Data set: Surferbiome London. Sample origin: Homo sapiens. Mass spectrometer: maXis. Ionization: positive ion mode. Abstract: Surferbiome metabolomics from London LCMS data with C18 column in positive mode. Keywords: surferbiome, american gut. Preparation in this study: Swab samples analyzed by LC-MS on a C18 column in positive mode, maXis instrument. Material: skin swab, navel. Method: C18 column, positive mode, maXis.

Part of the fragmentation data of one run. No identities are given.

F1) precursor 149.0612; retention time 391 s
peak_list = {
    92.8852: 6.0,
    105.0343: 22.1,
    109.0414: 5.7,
    121.0281: 4.3,
    132.0086: 5.5,
    149.0613: 100.0
}

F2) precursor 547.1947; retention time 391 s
peak_list = {
    212.1485: 3.8,
    233.0795: 14.7,
    233.1339: 3.1,
    235.0744: 2.8,
    259.2467: 2.9,
    263.0921: 3.0,
    322.9505: 2.9,
    337.1050: 100.0,
    338.1083: 19.9,
    339.1128: 3.2
}

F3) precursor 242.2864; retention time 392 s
peak_list = {
    101.0581: 10.1,
    104.9069: 13.6,
    114.0993: 13.5,
    147.9697: 10.3,
    149.0186: 15.8,
    164.1684: 11.5,
    165.0942: 12.3,
    165.1249: 20.1,
    225.1183: 11.1,
    242.2854: 100.0
}

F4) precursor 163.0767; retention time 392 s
peak_list = {
    81.9490: 25.4,
    99.0419: 17.4,
    105.0341: 65.2,
    105.0760: 23.3,
    147.1005: 22.9,
    154.9786: 2.5,
    155.1890: 30.5,
    163.0781: 100.0
}

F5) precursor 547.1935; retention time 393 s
peak_list = {
    125.0854: 3.4,
    233.0797: 12.3,
    252.0225: 4.1,
    266.0894: 3.4,
    336.8940: 3.4,
    337.1060: 100.0,
    337.1554: 4.4,
    338.1100: 28.9,
    339.1112: 4.2,
    365.1358: 3.3
}

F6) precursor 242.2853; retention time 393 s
peak_list = {
    83.0539: 8.1,
    113.0612: 9.6,
    121.1024: 8.6,
    123.0814: 11.0,
    125.1343: 10.2,
    143.1086: 9.9,
    171.1094: 11.3,
    225.1539: 8.9,
    233.1125: 12.4,
    242.2876: 100.0
}

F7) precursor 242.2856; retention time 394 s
peak_list = {
    99.1133: 19.1,
    101.1282: 20.2,
    157.1817: 22.3,
    161.1365: 15.2,
    168.1376: 15.2,
    196.9747: 16.4,
    206.0721: 16.4,
    225.1633: 15.0,
    227.1153: 15.0,
    242.2874: 100.0
}

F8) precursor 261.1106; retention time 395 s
peak_list = {
    143.1042: 12.8,
    184.1090: 14.9,
    197.0640: 14.6,
    203.0839: 17.3,
    209.1541: 14.4,
    227.1633: 17.3,
    230.0848: 20.2,
    240.2722: 15.2,
    243.1711: 16.0,
    261.1119: 100.0
}

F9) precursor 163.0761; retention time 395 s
peak_list = {
    87.0430: 17.9,
    105.0337: 100.0,
    135.0431: 17.2,
    163.0797: 67.9
}

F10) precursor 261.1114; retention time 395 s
peak_list = {
    99.0837: 15.2,
    105.0742: 2.9,
    182.1196: 13.6,
    191.1404: 12.8,
    206.0323: 10.7,
    209.1599: 9.1,
    226.1503: 15.8,
    243.1683: 13.1,
    261.1154: 100.0
}

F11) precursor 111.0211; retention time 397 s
peak_list = {
    88.0063: 47.3,
    97.0286: 86.5,
    99.0144: 78.4,
    100.0317: 100.0
}

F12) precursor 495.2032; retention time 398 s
peak_list = {
    95.0862: 40.0,
    101.1002: 34.7,
    117.0961: 44.1,
    175.1298: 34.1,
    183.2345: 40.0,
    196.0413: 38.8,
    337.1084: 100.0,
    338.1071: 36.5,
    338.1304: 52.3,
    475.1037: 39.4
}

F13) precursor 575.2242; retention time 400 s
peak_list = {
    195.2234: 11.8,
    233.0786: 29.9,
    261.1125: 18.4,
    263.1181: 11.8,
    291.7045: 15.9,
    337.1037: 90.8,
    338.1061: 26.6,
    365.1378: 100.0,
    366.1425: 35.6,
    367.1443: 13.3
}

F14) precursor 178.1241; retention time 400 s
peak_list = {
    91.0550: 47.8,
    101.9533: 49.2,
    112.9660: 30.6,
    119.0514: 82.1,
    159.9674: 32.1,
    164.0766: 48.5,
    178.1223: 100.0
}

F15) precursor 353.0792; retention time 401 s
peak_list = {
    95.0220: 54.8,
    114.1375: 51.9,
    117.0742: 42.2,
    127.0989: 43.0,
    149.0598: 42.2,
    161.9953: 51.9,
    175.0269: 45.2,
    197.0079: 48.9,
    351.2130: 63.7,
    353.0832: 100.0
}

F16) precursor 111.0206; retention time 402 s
peak_list = {
    87.0076: 72.2,
    96.0070: 88.9,
    98.0161: 100.0,
    98.9608: 70.8,
    100.9582: 38.9
}

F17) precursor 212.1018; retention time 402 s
peak_list = {
    105.0334: 26.2,
    133.0865: 8.3,
    141.0898: 8.9,
    149.0064: 9.9,
    149.0625: 100.0,
    150.0645: 15.3,
    158.0974: 8.3,
    164.0333: 9.5,
    173.1332: 8.5,
    195.1139: 8.0
}

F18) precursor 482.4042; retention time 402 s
peak_list = {
    115.0973: 43.8,
    133.9731: 45.5,
    145.0079: 45.5,
    205.1625: 62.8,
    206.9974: 51.2,
    308.0301: 57.0,
    337.1059: 100.0,
    339.1088: 54.5,
    371.2557: 48.8,
    480.2208: 43.8
}

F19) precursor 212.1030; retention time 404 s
peak_list = {
    81.0319: 6.6,
    105.0350: 20.8,
    105.0678: 7.4,
    113.0971: 7.5,
    127.0428: 9.3,
    149.0602: 100.0,
    149.9469: 5.8,
    150.0645: 11.9,
    169.1221: 6.5,
    195.0346: 6.9
}

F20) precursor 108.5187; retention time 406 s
peak_list = {
    89.5063: 15.4,
    98.0120: 50.0,
    98.5116: 100.0
}

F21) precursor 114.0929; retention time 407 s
peak_list = {
    85.1084: 19.2,
    97.0110: 11.2,
    97.1050: 20.4,
    103.0181: 22.8,
    114.0929: 100.0
}

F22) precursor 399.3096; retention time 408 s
peak_list = {
    119.0941: 26.6,
    122.1133: 27.5,
    179.0103: 34.3,
    183.1054: 24.0,
    189.0901: 20.6,
    224.1027: 21.5,
    234.0945: 24.0,
    239.1213: 23.2,
    255.1252: 30.5,
    399.3101: 100.0
}

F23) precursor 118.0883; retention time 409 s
peak_list = {
    77.0873: 14.2,
    86.0703: 18.4,
    100.0787: 19.6,
    118.0871: 100.0
}

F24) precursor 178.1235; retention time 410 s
peak_list = {
    91.0667: 17.7,
    105.0391: 17.7,
    106.0750: 18.5,
    112.0850: 11.4,
    119.0499: 26.0,
    124.1227: 28.7,
    128.9526: 22.8,
    158.9839: 17.3,
    163.0830: 18.9,
    178.1230: 100.0
}

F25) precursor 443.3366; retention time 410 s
peak_list = {
    132.1025: 17.6,
    166.0897: 21.2,
    231.9916: 18.7,
    233.0813: 47.9,
    268.0100: 17.0,
    275.8410: 16.7,
    334.6730: 21.4,
    389.1593: 29.8,
    405.1233: 18.4,
    443.3351: 100.0
}

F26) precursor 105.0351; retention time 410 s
peak_list = {
    77.1746: 30.9,
    105.0350: 100.0
}

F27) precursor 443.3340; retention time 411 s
peak_list = {
    145.0968: 34.7,
    175.1482: 32.3,
    233.0802: 100.0,
    245.9973: 36.5,
    260.0063: 32.9,
    310.0961: 41.2,
    337.1357: 45.9,
    365.1458: 56.5,
    407.1782: 34.1,
    443.3376: 76.5
}

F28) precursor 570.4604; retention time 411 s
peak_list = {
    133.0873: 39.6,
    209.0363: 26.7,
    211.0097: 27.8,
    337.1138: 25.7,
    354.0934: 28.9,
    355.2764: 40.1,
    366.1722: 25.7,
    379.1229: 35.8,
    409.1461: 26.2,
    570.4592: 100.0
}

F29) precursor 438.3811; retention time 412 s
peak_list = {
    84.9562: 47.4,
    87.0449: 60.2,
    87.8908: 50.4,
    239.1797: 45.9,
    297.9206: 53.4,
    337.1138: 61.7,
    353.0729: 50.4,
    365.1307: 46.6,
    421.3567: 100.0,
    435.1851: 39.8
}

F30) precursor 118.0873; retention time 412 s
peak_list = {
    101.0621: 6.9,
    102.9513: 6.1,
    114.0144: 2.6,
    118.0879: 100.0
}
